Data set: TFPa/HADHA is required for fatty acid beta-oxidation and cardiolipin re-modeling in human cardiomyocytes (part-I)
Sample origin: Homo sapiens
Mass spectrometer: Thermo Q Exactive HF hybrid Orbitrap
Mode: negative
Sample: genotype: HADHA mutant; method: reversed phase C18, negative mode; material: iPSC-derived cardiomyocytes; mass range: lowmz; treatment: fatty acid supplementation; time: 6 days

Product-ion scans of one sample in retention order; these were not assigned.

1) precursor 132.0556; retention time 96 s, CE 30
77.013; 47 | 91.029; 40 | 104.983; 19 | 132.056; 100

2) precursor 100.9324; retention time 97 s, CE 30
73.593; 1 | 76.848; 1 | 95.841; 1 | 100.932; 100

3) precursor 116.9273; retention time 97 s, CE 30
90.008; 2 | 99.925; 23 | 116.927; 100

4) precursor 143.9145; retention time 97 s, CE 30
94.946; 4 | 99.925; 100 | 143.914; 6

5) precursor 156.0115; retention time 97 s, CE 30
74.002; 1 | 78.972; 2 | 92.049; 36 | 129.045; 3 | 153.124; 1 | 156.011; 100

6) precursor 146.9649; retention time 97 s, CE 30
111.726; 100

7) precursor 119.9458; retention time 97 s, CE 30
79.762; 93 | 86.187; 100

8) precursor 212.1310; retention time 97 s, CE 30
92.049; 27 | 136.043; 19 | 141.000; 28 | 146.096; 43 | 148.112; 100 | 156.012; 19

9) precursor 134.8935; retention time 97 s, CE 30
79.578; 1 | 134.894; 100

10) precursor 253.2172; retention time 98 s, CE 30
253.157; 1 | 253.217; 100

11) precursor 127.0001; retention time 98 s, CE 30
80.199; 85 | 91.820; 89 | 121.125; 97 | 121.722; 100 | 123.944; 92

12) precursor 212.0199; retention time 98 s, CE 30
92.049; 28 | 136.043; 20 | 141.000; 29 | 146.096; 47 | 148.112; 100 | 156.011; 22

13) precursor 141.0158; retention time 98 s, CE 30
70.396; 59 | 73.588; 65 | 100.122; 67 | 110.667; 60 | 141.019; 100

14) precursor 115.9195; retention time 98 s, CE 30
89.013; 58 | 115.920; 100

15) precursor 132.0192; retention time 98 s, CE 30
77.013; 100 | 83.939; 22 | 91.029; 42 | 95.073; 30

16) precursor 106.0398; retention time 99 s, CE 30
79.936; 3 | 106.040; 100

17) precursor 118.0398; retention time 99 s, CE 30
91.029; 64 | 100.925; 35 | 110.052; 9 | 118.040; 100

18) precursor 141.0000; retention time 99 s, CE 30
82.417; 88 | 85.364; 100 | 87.575; 90 | 106.154; 87

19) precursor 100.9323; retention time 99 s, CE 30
70.746; 1 | 77.172; 1 | 100.932; 100

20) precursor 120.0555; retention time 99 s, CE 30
114.226; 5 | 120.056; 100

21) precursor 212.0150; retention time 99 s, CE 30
92.049; 31 | 136.043; 22 | 141.001; 30 | 146.097; 44 | 148.112; 100 | 156.011; 19
212.014; 7

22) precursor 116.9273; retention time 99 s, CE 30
90.008; 2 | 99.925; 24 | 116.927; 100

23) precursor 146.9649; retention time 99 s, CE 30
76.556; 81 | 77.938; 80 | 81.023; 97 | 111.878; 100 | 132.259; 99

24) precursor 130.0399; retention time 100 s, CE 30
89.013; 24 | 90.492; 11 | 118.488; 11 | 130.040; 100

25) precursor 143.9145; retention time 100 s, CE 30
99.925; 100 | 103.123; 3 | 124.132; 4 | 143.914; 9

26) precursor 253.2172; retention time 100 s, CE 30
235.206; 1 | 253.217; 100

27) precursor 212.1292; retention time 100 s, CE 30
92.049; 29 | 136.043; 21 | 141.000; 30 | 146.097; 47 | 148.112; 100 | 156.012; 21

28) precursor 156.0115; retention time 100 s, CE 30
78.973; 1 | 79.980; 1 | 92.049; 40 | 95.869; 1 | 129.045; 2 | 156.012; 100

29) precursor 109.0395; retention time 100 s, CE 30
82.028; 26 | 91.856; 14 | 97.130; 13 | 104.562; 13 | 109.040; 100

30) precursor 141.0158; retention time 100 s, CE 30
70.925; 22 | 141.020; 100

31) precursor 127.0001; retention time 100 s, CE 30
71.017; 62 | 75.963; 89 | 76.046; 80 | 85.002; 73 | 85.067; 88 | 86.968; 100
100.096; 70 | 102.954; 75 | 103.977; 83 | 108.065; 82 | 108.090; 82 | 117.029; 84

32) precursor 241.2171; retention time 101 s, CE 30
122.144; 1 | 220.744; 1 | 241.217; 100

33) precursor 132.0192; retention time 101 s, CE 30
77.013; 100 | 91.029; 74 | 105.044; 39 | 132.021; 43

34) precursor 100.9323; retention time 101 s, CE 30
77.003; 1 | 100.932; 100

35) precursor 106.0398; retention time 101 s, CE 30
90.008; 4 | 106.040; 100

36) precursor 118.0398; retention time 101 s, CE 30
91.029; 46 | 100.925; 14 | 118.040; 100

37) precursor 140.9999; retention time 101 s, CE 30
89.114; 91 | 115.877; 100

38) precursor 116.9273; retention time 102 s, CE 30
90.008; 1 | 99.925; 24 | 116.927; 100

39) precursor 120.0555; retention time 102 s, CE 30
79.029; 7 | 120.055; 100

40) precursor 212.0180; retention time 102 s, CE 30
92.049; 26 | 136.043; 23 | 141.000; 31 | 146.097; 46 | 148.112; 100 | 156.011; 20
212.015; 6
